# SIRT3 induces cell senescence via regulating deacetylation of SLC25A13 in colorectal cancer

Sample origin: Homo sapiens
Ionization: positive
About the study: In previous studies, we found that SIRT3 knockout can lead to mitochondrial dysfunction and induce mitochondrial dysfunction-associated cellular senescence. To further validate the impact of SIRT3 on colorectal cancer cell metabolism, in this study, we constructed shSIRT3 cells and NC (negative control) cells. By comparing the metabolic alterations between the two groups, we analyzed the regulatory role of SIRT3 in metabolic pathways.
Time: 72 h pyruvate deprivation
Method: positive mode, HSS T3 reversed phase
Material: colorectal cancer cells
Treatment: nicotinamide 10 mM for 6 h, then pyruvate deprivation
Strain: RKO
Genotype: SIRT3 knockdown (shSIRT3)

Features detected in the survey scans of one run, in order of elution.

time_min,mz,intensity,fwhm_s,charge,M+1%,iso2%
0.44,115.075,5.5e5,9,-,-,-
0.58,115.075,4.9e5,7,-,-,-
0.70,84.084,3.6e5,23,-,-,-
0.71,115.075,5.2e5,5,-,-,-
0.77,115.075,5.7e5,6,-,-,-
0.94,115.075,6.0e5,17,-,-,-
0.95,102.970,6.3e5,32,-,-,-
1.03,136.953,1.7e6,10,-,-,-
1.03,118.942,1.7e6,13,-,-,-
1.04,112.112,4.7e6,5,-,-,-
1.04,221.148,1.2e6,5,-,-,-
1.04,102.115,6.9e5,7,-,-,-
1.06,179.590,1.9e6,6,-,-,-
1.06,234.180,7.0e5,6,-,-,-
1.06,231.034,5.4e5,6,-,-,-
1.06,104.999,5.1e5,4,-,-,-
1.06,132.076,3.9e5,5,-,-,-
1.07,161.029,5.9e6,6,1,3,16
1.07,87.994,5.3e6,6,1,6,-
1.07,82.014,4.1e6,5,1,12,12
1.07,89.108,4.1e6,9,-,-,-
1.07,147.050,4.0e6,5,1,14,17
1.07,156.013,3.1e6,5,1,12,13
1.07,111.009,3.0e6,5,-,-,-
1.07,82.537,2.6e6,3,-,-,-
1.07,174.024,2.5e6,5,1,12,14
1.07,175.044,2.3e6,6,1,12,14
1.07,170.065,2.1e6,5,-,-,-
1.07,163.044,1.9e6,5,-,-,-
1.07,114.987,1.7e6,7,-,-,-
1.07,118.035,1.7e6,5,-,-,-
1.07,159.049,1.6e6,6,1,15,-
1.07,133.998,1.5e6,6,-,-,-
1.07,168.050,1.5e6,5,-,-,-
1.07,177.060,1.5e6,12,-,-,-
1.07,127.024,1.4e6,5,-,-,-
1.07,165.060,1.3e6,5,1,16,-
1.07,152.035,1.2e6,5,-,-,-
1.07,117.039,1.1e6,5,-,-,-
1.07,147.024,1.0e6,7,-,-,-
1.07,177.024,9.6e5,7,-,-,-
1.07,130.602,9.5e5,7,-,-,-
1.07,235.973,9.3e5,5,-,-,-
1.07,201.096,8.4e5,5,-,-,-
1.07,193.055,8.4e5,5,-,-,-
1.07,249.924,8.3e5,6,-,-,-
1.07,221.930,8.2e5,6,-,-,-
1.07,162.029,7.7e5,6,-,-,-
1.07,119.019,6.9e5,5,-,-,-
1.07,159.013,6.4e5,6,-,-,-
1.07,188.076,6.2e5,6,-,-,-
1.07,147.013,5.5e5,4,-,-,-
1.07,184.969,5.3e5,6,-,-,-
1.07,227.943,5.1e5,6,-,-,-
1.07,198.060,4.8e5,5,-,-,-
1.07,203.075,4.4e5,6,-,-,-
1.07,185.065,4.2e5,6,-,-,-
1.07,237.970,4.1e5,4,-,-,-
1.07,109.597,4.1e5,5,-,-,-
1.07,243.996,4.0e5,4,-,-,-
1.07,202.979,4.0e5,6,-,-,-
1.07,160.045,3.8e5,4,-,-,-
1.07,179.039,3.7e5,3,-,-,-
1.07,173.029,3.6e5,4,-,-,-
1.08,102.055,2.6e6,3,-,-,-
1.08,124.014,2.2e6,6,-,-,-
1.08,241.998,1.6e6,4,-,-,-
1.08,169.045,1.2e6,6,-,-,-
1.08,358.172,9.6e5,7,-,-,-
1.08,77.009,8.6e5,7,-,-,-
1.08,142.034,7.4e5,5,-,-,-
1.08,242.999,5.1e5,4,-,-,-
1.08,286.957,4.6e5,3,-,-,-
1.08,187.081,4.1e5,5,-,-,-
1.08,244.945,3.9e5,6,-,-,-
1.08,135.050,3.7e5,4,-,-,-
1.10,130.086,5.9e6,7,-,-,-
1.10,112.112,4.8e6,11,-,-,-
1.10,301.114,5.4e5,7,-,-,-
1.10,146.158,4.9e5,13,-,-,-
1.11,268.959,2.0e6,3,-,-,-
1.11,318.936,1.8e6,3,-,-,-
1.11,386.923,1.3e6,3,-,-,-
1.11,270.956,4.2e5,4,-,-,-
1.11,325.159,4.2e5,3,-,-,-
1.13,203.222,5.6e6,9,1,11,-
1.13,154.979,1.7e6,4,-,-,-
1.13,206.954,1.3e6,4,-,-,-
1.13,454.910,1.1e6,3,-,-,-
1.13,862.832,7.2e5,4,-,-,-
1.13,646.872,4.1e5,3,-,-,-
1.14,147.168,5.8e6,15,-,-,-
1.14,612.878,3.4e6,5,1,25,14
1.14,589.882,1.5e6,5,1,61,-
1.14,168.076,9.9e5,6,-,-,-
1.14,124.073,9.5e5,8,-,-,-
1.14,243.940,6.5e5,5,-,-,-
1.14,1020.801,5.1e5,4,-,-,-
1.15,748.852,2.5e6,5,1,43,-
1.15,83.022,2.5e6,13,-,-,-
1.15,816.839,2.1e6,5,1,30,22
1.15,623.875,1.3e6,5,2,40,-
1.15,963.810,7.8e5,4,-,-,-
1.15,597.869,5.5e5,4,-,-,-
1.15,141.015,4.9e5,5,-,-,-
1.15,794.344,4.7e5,4,2,109,-
1.15,886.827,4.6e5,4,-,-,-
1.15,666.358,3.9e5,4,-,-,-
1.17,476.904,4.5e6,5,1,20,13
1.17,544.891,4.2e6,5,1,21,14
1.17,680.865,3.2e6,5,1,27,18
1.17,940.814,2.4e6,4,-,-,-
1.17,152.031,1.9e6,10,-,-,-
1.17,884.826,1.7e6,5,-,-,-
1.17,691.862,1.7e6,5,-,-,-
1.17,657.869,1.6e6,4,2,44,-
1.17,725.856,1.6e6,4,1,48,-
1.17,327.050,1.5e6,6,-,-,-
1.17,793.843,1.2e6,5,-,-,-
1.17,166.047,1.2e6,11,-,-,-
1.17,827.837,1.2e6,4,-,-,-
1.17,952.813,1.1e6,5,-,-,-
1.17,929.817,1.1e6,4,1,40,-
1.17,301.139,1.0e6,11,-,-,-
1.17,805.342,1.0e6,4,-,-,-
1.17,136.048,1.0e6,12,-,-,-
1.17,895.823,8.7e5,4,-,-,-
1.17,861.830,8.5e5,4,-,-,-
1.17,699.849,8.3e5,4,-,-,-
1.17,147.162,8.2e5,15,-,-,-
1.17,555.888,8.0e5,4,-,-,-
1.17,424.891,7.4e5,5,-,-,-
1.17,208.057,6.9e5,11,-,-,-
1.17,288.917,6.9e5,5,-,-,-
1.17,692.364,6.8e5,4,-,-,-
1.17,270.976,6.8e5,5,-,-,-
1.17,726.356,6.8e5,4,2,111,-
1.17,609.368,6.4e5,4,-,-,-
1.17,767.836,6.4e5,4,-,-,-
1.17,801.830,6.2e5,4,-,-,-
1.17,907.323,5.8e5,4,-,-,-
1.17,356.904,5.5e5,5,-,-,-
1.17,178.058,5.4e5,4,-,-,-
1.17,82.027,4.7e5,7,-,-,-
1.17,187.057,4.5e5,8,-,-,-
1.17,157.046,3.9e5,7,-,-,-
1.19,736.853,5.7e6,4,-,-,-
1.19,974.808,5.6e6,4,1,16,-
1.19,514.873,5.0e6,5,-,-,-
1.19,642.859,4.6e6,3,-,-,-
1.19,582.859,4.2e6,5,-,-,-
1.19,710.846,4.0e6,3,-,-,-
1.19,113.057,3.9e6,8,-,-,-
1.19,650.846,3.8e6,4,-,-,-
1.19,676.853,3.7e6,4,1,22,-
1.19,804.840,3.7e6,4,-,-,-
1.19,608.866,3.7e6,4,-,-,-
1.19,872.827,3.5e6,4,-,-,-
1.19,309.202,3.3e6,12,1,17,-
1.19,106.950,3.3e6,5,-,-,-
1.19,718.833,3.2e6,4,-,-,-
1.19,532.892,3.2e6,4,-,-,-
1.19,574.872,3.1e6,4,-,-,-
1.19,744.840,2.6e6,4,-,-,-
1.19,854.808,2.5e6,3,-,-,-
1.19,1042.795,2.5e6,4,-,-,-
1.19,1008.802,2.3e6,4,-,-,-
1.19,778.833,2.1e6,4,-,-,-
1.19,812.827,1.9e6,4,-,-,-
1.19,168.146,1.9e6,8,-,-,-
1.19,880.814,1.7e6,4,-,-,-
1.19,669.367,1.7e6,4,2,51,-
1.19,258.898,1.6e6,5,-,-,-
1.19,567.387,1.6e6,4,-,-,-
1.19,846.821,1.6e6,4,-,-,-
1.19,601.381,1.6e6,4,2,57,-
1.19,135.002,1.5e6,9,-,-,-
1.19,217.046,1.5e6,11,-,-,-
1.19,703.361,1.5e6,4,-,-,-
1.19,635.374,1.5e6,4,-,-,-
1.19,914.808,1.5e6,4,-,-,-
1.19,616.853,1.2e6,3,-,-,-
1.19,78.095,1.1e6,4,-,-,-
1.19,1009.302,1.1e6,3,-,-,-
1.19,737.354,1.1e6,4,-,-,-
1.19,982.795,1.1e6,4,-,-,-
1.19,239.161,1.1e6,11,-,-,-
1.19,167.031,1.1e6,11,-,-,-
1.19,948.801,1.1e6,3,-,-,-
1.19,771.348,1.1e6,4,-,-,-
1.19,684.840,1.1e6,4,-,-,-
1.19,643.362,1.1e6,3,-,-,-
1.19,759.849,1.0e6,4,2,60,-
1.19,745.343,1.0e6,4,-,-,-
1.19,1016.789,1.0e6,4,-,-,-
1.19,677.355,9.9e5,4,2,84,-
1.19,540.879,9.8e5,4,-,-,-
1.19,997.805,9.1e5,4,-,-,-
1.19,873.330,8.7e5,4,-,-,-
1.19,155.031,8.4e5,11,-,-,-
1.19,85.649,8.3e5,4,-,-,-
1.19,259.063,8.0e5,6,-,-,-
1.19,463.024,7.8e5,4,-,-,-
1.19,137.093,7.0e5,8,-,-,-
1.19,395.037,6.8e5,4,-,-,-
1.19,779.336,6.8e5,4,-,-,-
1.19,308.216,6.6e5,10,-,-,-
1.19,160.967,6.4e5,4,-,-,-
1.19,211.093,5.8e5,11,-,-,-
1.19,598.998,5.6e5,4,-,-,-
1.19,195.098,5.6e5,10,-,-,-
1.19,237.145,5.5e5,7,-,-,-
1.19,313.034,5.5e5,4,-,-,-
1.19,733.843,5.5e5,4,-,-,-
1.19,290.084,5.4e5,8,-,-,-
1.19,181.083,5.3e5,8,-,-,-
1.19,78.094,5.1e5,4,-,-,-
1.19,226.068,5.0e5,10,-,-,-
1.19,575.375,4.9e5,4,-,-,-
1.19,326.885,4.8e5,4,-,-,-
1.19,847.322,4.8e5,4,-,-,-
1.19,277.212,4.7e5,11,-,-,-
1.19,467.100,4.3e5,4,-,-,-
1.19,85.648,4.2e5,4,-,-,-
1.19,93.202,4.0e5,4,-,-,-
1.19,185.114,3.7e5,5,-,-,-
1.20,174.937,5.0e6,5,-,-,-
1.20,191.076,2.8e6,8,-,-,-
1.20,185.041,2.3e6,12,-,-,-
1.20,394.872,6.8e5,5,-,-,-
1.22,186.911,4.1e6,3,-,-,-
1.22,169.094,3.0e6,8,-,-,-
1.22,304.999,2.5e6,3,-,-,-
1.22,122.924,1.3e6,5,-,-,-
1.22,106.026,1.0e6,11,-,-,-
1.22,173.078,5.3e5,7,-,-,-
1.22,209.077,4.6e5,10,-,-,-
1.23,210.934,4.1e6,3,-,-,-
1.23,352.896,4.0e6,4,-,-,-
1.23,158.921,4.0e6,3,-,-,-
1.23,292.871,3.6e6,3,-,-,-
1.23,312.856,3.5e6,3,-,-,-
1.23,284.909,3.1e6,4,-,-,-
1.23,140.031,7.7e5,13,-,-,-
1.23,293.207,4.1e5,9,-,-,-
1.23,183.062,3.7e5,8,-,-,-
1.24,282.843,5.1e6,5,-,-,-
1.24,408.788,2.2e6,3,-,-,-
1.24,406.791,2.0e6,3,-,-,-
1.24,298.817,1.4e6,4,-,-,-
1.24,342.798,1.2e6,5,-,-,-
1.24,284.840,7.0e5,5,-,-,-
1.24,422.765,6.7e5,3,-,-,-
1.24,96.841,5.0e5,12,-,-,-
1.24,424.762,4.6e5,3,-,-,-
1.26,340.801,4.1e6,5,-,-,-
1.26,338.804,3.9e6,5,-,-,-
1.26,278.206,3.0e6,11,-,-,-
1.26,398.759,2.7e6,5,-,-,-
1.26,396.762,2.4e6,5,-,-,-
1.26,466.747,1.8e6,3,-,-,-
1.26,296.820,1.6e6,5,-,-,-
1.26,464.749,1.4e6,3,-,-,-
1.26,356.775,1.2e6,5,-,-,-
1.26,468.744,8.3e5,3,-,-,-
1.26,534.734,6.9e5,3,-,-,-
1.26,470.694,4.6e5,5,-,-,-
1.26,482.721,4.1e5,3,-,-,-
1.27,232.895,6.0e6,4,-,-,-
1.27,332.838,5.5e6,4,-,-,-
1.27,450.752,5.5e6,3,-,-,-
1.27,222.867,5.5e6,4,-,-,-
1.27,334.835,5.1e6,4,-,-,-
1.27,390.796,5.0e6,3,-,-,-
1.27,440.723,4.8e6,3,-,-,-
1.27,98.919,4.8e6,5,-,-,-
1.27,268.845,4.6e6,4,-,-,-
1.27,326.803,4.3e6,3,-,-,-
1.27,282.822,4.0e6,4,-,-,-
1.27,112.896,4.0e6,5,-,-,-
1.27,384.762,4.0e6,3,-,-,-
1.27,380.768,3.9e6,3,-,-,-
1.27,342.867,3.8e6,3,-,-,-
1.27,442.720,3.8e6,3,-,-,-
1.27,280.825,3.7e6,4,-,-,-
1.27,224.864,3.7e6,4,-,-,-
1.27,340.780,3.5e6,3,-,-,-
1.27,270.796,3.2e6,5,-,-,-
1.27,402.822,2.9e6,3,-,-,-
1.27,120.003,2.7e6,5,-,-,-
1.27,150.932,2.7e6,4,-,-,-
1.27,398.739,2.4e6,3,-,-,-
1.27,438.726,2.4e6,3,-,-,-
1.27,344.864,2.4e6,3,-,-,-
1.27,234.893,2.4e6,3,-,-,-
1.27,498.681,2.3e6,3,-,-,-
1.27,338.783,2.3e6,3,-,-,-
1.27,500.678,2.3e6,3,-,-,-
1.27,200.858,2.1e6,4,-,-,-
1.27,210.887,2.0e6,4,-,-,-
1.27,456.697,1.9e6,3,-,-,-
1.27,400.736,1.8e6,3,-,-,-
1.27,154.880,1.8e6,4,-,-,-
1.27,142.900,1.7e6,5,-,-,-
1.27,558.636,1.6e6,3,-,-,-
1.27,290.854,1.6e6,3,-,-,-
1.27,458.694,1.5e6,3,-,-,-
1.27,342.777,1.5e6,3,-,-,-
1.27,218.185,1.5e6,10,-,-,-
1.27,212.838,1.4e6,4,-,-,-
1.27,214.835,1.4e6,4,-,-,-
1.27,386.759,1.3e6,3,-,-,-
1.27,496.685,1.2e6,3,-,-,-
1.27,454.700,1.2e6,3,-,-,-
1.27,516.652,1.2e6,3,-,-,-
1.27,560.633,1.1e6,3,-,-,-
1.27,114.892,1.1e6,3,-,-,-
1.27,358.841,1.1e6,3,-,-,-
1.27,354.778,1.0e6,6,-,-,-
1.27,164.909,1.0e6,3,-,-,-
1.27,328.800,1.0e6,3,-,-,-
1.27,156.877,9.9e5,4,-,-,-
1.27,618.591,9.6e5,3,-,-,-
1.27,205.154,8.9e5,3,-,-,-
1.27,614.597,8.1e5,3,-,-,-
1.27,278.874,7.6e5,3,-,-,-
1.27,238.965,5.0e5,5,-,-,-
1.29,198.861,6.0e6,5,-,-,-
1.29,228.036,5.9e6,3,-,-,-
1.29,188.175,5.3e6,3,-,-,-
1.29,312.781,4.8e6,5,-,-,-
1.29,134.018,4.7e6,3,-,-,-
1.29,316.775,4.5e6,5,-,-,-
1.29,207.971,4.2e6,8,-,-,-
1.29,272.793,4.2e6,4,-,-,-
1.29,222.028,3.7e6,3,-,-,-
1.29,200.040,3.6e6,3,-,-,-
1.29,264.013,3.3e6,4,-,-,-
1.29,370.739,2.7e6,7,-,-,-
1.29,274.790,2.6e6,4,-,-,-
1.29,330.751,2.4e6,4,-,-,-
1.29,456.717,2.2e6,5,-,-,-
1.29,388.710,2.1e6,3,-,-,-
1.29,189.159,2.1e6,3,-,-,-
1.29,376.730,1.7e6,4,-,-,-
1.29,454.721,1.6e6,4,-,-,-
1.29,323.888,1.6e6,3,-,-,-
1.29,265.929,1.6e6,5,-,-,-
1.29,332.749,1.5e6,4,-,-,-
1.29,260.813,1.5e6,5,-,-,-
1.29,318.772,1.5e6,4,-,-,-
1.29,328.754,1.4e6,4,-,-,-
1.29,458.715,1.4e6,6,-,-,-
1.29,514.676,1.2e6,5,-,-,-
1.29,472.692,1.0e6,6,-,-,-
1.29,414.733,9.3e5,4,-,-,-
1.29,516.673,8.8e5,4,-,-,-
1.29,512.679,7.5e5,4,-,-,-
1.29,223.945,6.7e5,6,-,-,-
1.29,381.846,6.6e5,3,-,-,-
1.29,441.802,6.6e5,3,-,-,-
1.29,412.736,6.0e5,4,-,-,-
1.29,532.647,4.6e5,3,-,-,-
1.29,333.916,4.1e5,6,-,-,-
1.30,150.013,5.9e6,4,-,-,-
1.30,238.044,5.5e6,3,-,-,-
1.30,112.037,5.4e6,3,-,-,-
1.30,155.042,5.2e6,3,-,-,-
1.30,372.736,5.0e6,5,-,-,-
1.30,169.985,5.0e6,4,-,-,-
1.30,169.058,4.9e6,3,-,-,-
1.30,185.989,4.7e6,7,-,-,-
1.30,76.040,4.4e6,3,-,-,-
1.30,430.694,4.4e6,5,-,-,-
1.30,128.031,4.2e6,3,-,-,-
1.30,374.733,4.0e6,5,-,-,-
1.30,148.003,3.6e6,3,-,-,-
1.30,432.691,3.5e6,5,-,-,-
1.30,260.026,3.1e6,4,-,-,-
1.30,178.008,2.7e6,4,-,-,-
1.30,177.024,2.6e6,4,-,-,-
1.30,145.985,2.5e6,3,-,-,-
1.30,191.039,2.4e6,3,-,-,-
1.30,168.076,2.4e6,3,-,-,-
1.30,490.650,2.3e6,4,-,-,-
1.30,488.653,2.3e6,3,-,-,-
1.30,285.994,2.3e6,4,-,-,-
1.30,446.668,2.2e6,4,-,-,-
1.30,293.083,2.0e6,3,-,-,-
1.30,434.689,2.0e6,4,-,-,-
1.30,606.566,1.9e6,3,-,-,-
1.30,428.697,1.8e6,6,-,-,-
1.30,448.665,1.7e6,4,-,-,-
1.30,104.141,1.6e6,4,-,-,-
1.30,492.647,1.6e6,3,-,-,-
1.30,390.707,1.6e6,4,-,-,-
1.30,316.822,1.6e6,6,-,-,-
1.30,548.608,1.4e6,3,-,-,-
1.30,546.610,1.4e6,3,-,-,-
1.30,376.777,1.3e6,7,-,-,-
